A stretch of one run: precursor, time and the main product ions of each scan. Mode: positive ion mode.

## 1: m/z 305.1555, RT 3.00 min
176.879,6;
184.064,5;
186.197,5;
195.104,5;
222.027,8;
234.957,5;
242.084,6;
242.888,5;
244.082,7;
253.101,5;
261.122,5;
262.130,5;
273.118,5;
274.029,5;
289.132,26;
290.138,100;
291.144,32;
292.151,11

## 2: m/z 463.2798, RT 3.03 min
133.884,4;
214.076,4;
222.090,4;
253.006,4;
271.082,6;
276.071,5;
285.081,4;
287.100,4;
288.103,4;
311.090,5;
315.096,4;
328.844,4;
346.282,5;
383.444,4;
417.301,4;
430.102,4;
461.256,11;
463.283,100

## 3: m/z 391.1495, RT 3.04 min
230.082,55;
251.053,56;
252.874,56;
268.851,59;
272.048,57;
282.096,61;
289.142,91;
302.066,60;
303.096,60;
325.892,73;
329.677,59;
344.150,49;
348.004,63;
350.090,69;
361.141,51;
373.151,59;
374.135,52;
389.138,100

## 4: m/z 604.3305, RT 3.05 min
236.101,2;
257.108,3;
270.086,3;
350.089,3;
372.055,2;
387.876,3;
415.272,2;
441.150,2;
475.205,3;
495.337,3;
499.033,2;
533.161,2;
547.624,3;
588.120,3;
601.184,3;
601.325,5;
601.821,4;
604.330,100

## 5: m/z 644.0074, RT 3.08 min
344.138,18;
352.178,23;
363.123,26;
387.165,23;
390.126,18;
401.310,19;
413.209,18;
444.657,17;
449.314,23;
454.124,18;
496.089,18;
564.182,20;
568.084,20;
604.788,18;
621.456,17;
623.126,19;
641.337,36;
644.006,100

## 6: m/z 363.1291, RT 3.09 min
138.931,41;
207.100,52;
221.044,38;
223.101,38;
234.118,58;
248.128,43;
251.111,36;
256.110,84;
261.146,37;
271.122,43;
276.171,100;
286.153,37;
292.130,38;
302.145,39;
304.169,59;
313.130,38;
321.192,39;
361.149,72

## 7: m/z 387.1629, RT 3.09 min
199.050,11;
225.948,10;
226.110,10;
231.016,10;
233.062,14;
247.099,28;
253.079,13;
259.030,10;
279.087,16;
280.973,10;
283.011,12;
286.153,20;
294.117,10;
295.353,10;
301.125,12;
321.956,10;
385.186,24;
387.167,100

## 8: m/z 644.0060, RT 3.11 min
226.086,15;
241.093,14;
288.077,16;
297.120,13;
321.096,17;
362.129,13;
363.166,14;
379.957,14;
380.123,13;
387.140,17;
408.086,13;
410.194,16;
442.651,16;
568.038,15;
622.028,16;
640.337,14;
641.326,20;
644.010,100

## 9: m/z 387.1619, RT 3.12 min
186.072,22;
227.124,24;
250.079,19;
272.111,18;
284.119,19;
294.139,21;
296.068,19;
301.118,20;
302.102,23;
308.915,18;
316.149,19;
321.119,33;
334.090,18;
345.120,19;
349.165,21;
374.111,20;
385.186,32;
387.166,100

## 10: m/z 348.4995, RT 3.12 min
183.044,14;
215.100,15;
234.096,29;
250.023,14;
260.108,16;
261.109,19;
262.120,18;
263.114,28;
274.110,45;
286.155,21;
288.051,15;
290.101,22;
300.050,14;
301.094,100;
304.157,14;
305.123,17;
313.110,19;
333.117,88

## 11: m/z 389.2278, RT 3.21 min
215.078,100;
222.084,97;
238.150,76;
245.049,53;
246.122,63;
247.091,57;
252.123,58;
254.112,59;
258.041,66;
287.079,78;
289.120,82;
304.104,58;
308.164,55;
312.171,53;
318.045,63;
330.182,88;
334.102,61;
369.122,74

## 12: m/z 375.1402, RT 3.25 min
210.099,100;
212.074,50;
219.101,34;
221.083,38;
224.099,34;
233.125,38;
238.088,41;
251.093,34;
262.120,35;
264.142,52;
276.137,52;
280.120,33;
282.071,36;
289.094,35;
333.161,74;
334.113,53;
354.899,58;
373.156,67

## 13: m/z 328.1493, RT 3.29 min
212.075,26;
213.085,33;
214.087,100;
222.093,52;
224.111,27;
228.103,27;
235.102,25;
236.141,27;
238.126,47;
250.063,34;
250.126,27;
264.135,33;
268.075,32;
269.115,32;
276.134,31;
282.183,30;
308.127,32;
309.149,27

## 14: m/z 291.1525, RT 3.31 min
162.126,13;
195.104,15;
199.059,14;
200.050,16;
204.028,12;
216.092,15;
226.039,17;
234.084,13;
234.935,12;
239.088,14;
241.985,21;
250.107,21;
259.085,20;
262.085,27;
265.096,13;
275.140,21;
277.182,12;
291.149,100

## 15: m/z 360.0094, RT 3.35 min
196.076,25;
200.070,26;
207.098,25;
211.059,51;
228.061,25;
239.069,30;
240.098,28;
264.099,35;
270.107,28;
271.111,28;
280.120,35;
288.135,27;
300.099,24;
304.102,37;
305.131,36;
322.132,24;
323.147,28;
347.108,100

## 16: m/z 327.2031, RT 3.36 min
197.082,18;
198.090,12;
210.089,21;
212.104,42;
222.096,10;
226.117,15;
236.104,20;
254.158,11;
262.125,10;
265.171,12;
277.142,19;
282.183,30;
283.182,9;
292.168,38;
293.162,13;
309.192,50;
310.184,10;
327.204,100

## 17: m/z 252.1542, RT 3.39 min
154.032,23;
168.106,22;
181.081,16;
198.922,16;
199.077,16;
201.070,17;
219.035,20;
222.084,28;
227.000,20;
229.081,24;
230.077,18;
234.020,18;
234.946,36;
235.989,100;
236.998,19;
237.985,69;
239.986,18;
241.074,18

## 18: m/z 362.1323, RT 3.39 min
174.185,19;
211.053,20;
221.106,20;
222.093,15;
240.090,16;
244.082,18;
245.064,28;
250.093,30;
256.159,15;
258.111,30;
276.115,16;
278.120,22;
327.101,16;
328.147,20;
335.046,17;
346.086,15;
347.148,15;
362.133,100

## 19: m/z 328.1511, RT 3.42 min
197.074,55;
212.104,34;
214.081,41;
222.092,37;
223.093,65;
226.090,35;
231.096,28;
234.084,33;
236.106,53;
248.109,29;
249.114,38;
254.142,28;
264.134,100;
266.150,42;
282.172,33;
292.159,30;
309.200,87;
310.158,41

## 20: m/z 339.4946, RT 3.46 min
207.101,45;
210.091,86;
212.100,33;
219.088,47;
221.081,74;
236.076,35;
247.098,33;
248.116,38;
262.121,66;
263.094,34;
264.136,100;
276.130,44;
278.112,38;
282.143,34;
298.087,41;
304.123,56;
317.078,38;
323.137,38

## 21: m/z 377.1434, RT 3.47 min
231.062,40;
251.082,52;
252.064,84;
253.072,60;
274.968,40;
292.159,48;
295.200,59;
318.079,47;
320.123,100;
322.094,40;
333.154,85;
354.879,67;
356.204,58;
358.142,42;
359.134,63;
366.021,40;
366.135,41;
375.198,41

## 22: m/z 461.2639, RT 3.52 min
194.090,5;
209.103,7;
256.128,5;
276.137,9;
278.068,7;
283.050,6;
303.083,5;
311.112,9;
317.029,9;
332.984,7;
356.089,5;
375.036,7;
413.443,6;
423.080,5;
446.169,7;
458.179,10;
459.211,12;
461.262,100

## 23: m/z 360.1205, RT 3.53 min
147.087,38;
190.088,33;
191.038,34;
215.096,51;
221.081,45;
224.074,43;
243.090,47;
248.074,43;
278.074,100;
279.110,51;
286.115,62;
293.057,55;
315.142,39;
321.126,60;
338.884,37;
341.154,70;
343.141,42;
358.167,55

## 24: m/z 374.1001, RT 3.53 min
210.094,31;
228.976,23;
238.884,21;
248.102,22;
260.089,23;
266.078,33;
271.937,20;
275.121,24;
284.125,20;
286.932,22;
287.086,21;
290.156,21;
298.120,24;
305.151,24;
320.131,21;
346.095,33;
354.875,50;
374.095,100

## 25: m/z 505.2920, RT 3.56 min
231.172,12;
249.187,14;
263.074,7;
292.130,7;
304.115,5;
312.274,7;
323.214,24;
324.239,7;
337.161,6;
361.144,5;
367.156,6;
376.659,8;
421.138,6;
425.147,6;
501.271,6;
502.228,7;
503.231,8;
505.294,100

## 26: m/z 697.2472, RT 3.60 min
321.168,19;
327.111,21;
332.182,20;
360.117,43;
361.129,22;
373.146,100;
374.153,23;
405.689,20;
434.141,20;
435.132,22;
463.093,20;
481.160,19;
485.217,20;
622.023,20;
651.186,21;
694.271,19;
695.212,42;
695.334,21

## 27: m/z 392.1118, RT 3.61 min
199.068,19;
245.119,16;
247.094,47;
248.100,26;
260.146,19;
262.117,32;
263.128,19;
272.153,18;
273.126,19;
288.125,20;
291.161,16;
298.092,21;
299.089,31;
300.109,23;
320.055,18;
328.108,28;
389.151,36;
392.109,100

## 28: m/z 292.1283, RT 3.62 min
182.011,12;
204.073,13;
231.095,13;
243.286,12;
245.069,21;
248.106,30;
249.109,24;
258.082,22;
262.089,32;
263.081,12;
264.147,12;
273.099,16;
274.115,37;
276.104,47;
277.108,32;
278.021,17;
288.076,15;
292.130,100

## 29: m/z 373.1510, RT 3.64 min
228.906,5;
250.082,6;
256.081,7;
273.118,5;
277.092,5;
301.086,6;
302.125,5;
318.111,5;
327.124,6;
328.070,7;
340.104,7;
341.123,11;
348.087,6;
351.091,5;
354.878,6;
355.144,5;
371.159,5;
373.153,100

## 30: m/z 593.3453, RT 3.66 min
288.142,10;
307.154,17;
322.107,11;
324.130,10;
344.122,31;
351.264,11;
373.151,16;
374.100,13;
383.114,14;
416.166,12;
420.154,10;
425.217,11;
487.115,10;
502.199,12;
518.341,9;
526.178,13;
545.135,10;
593.340,100

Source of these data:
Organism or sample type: Cyanobacteria
Instrument: microTOF LC
Preparation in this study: Crude extracts and 75% and 100% MeOH fractions after C8 chromatography; analysed by LC-MS on a microTOF LC instrument.
This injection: setting: freshwater; method: microTOF LC; material: culture extract
Dataset: Freshwater Cyanobacteria Crudes and Fractions University of Hawaii at Manoa
Repository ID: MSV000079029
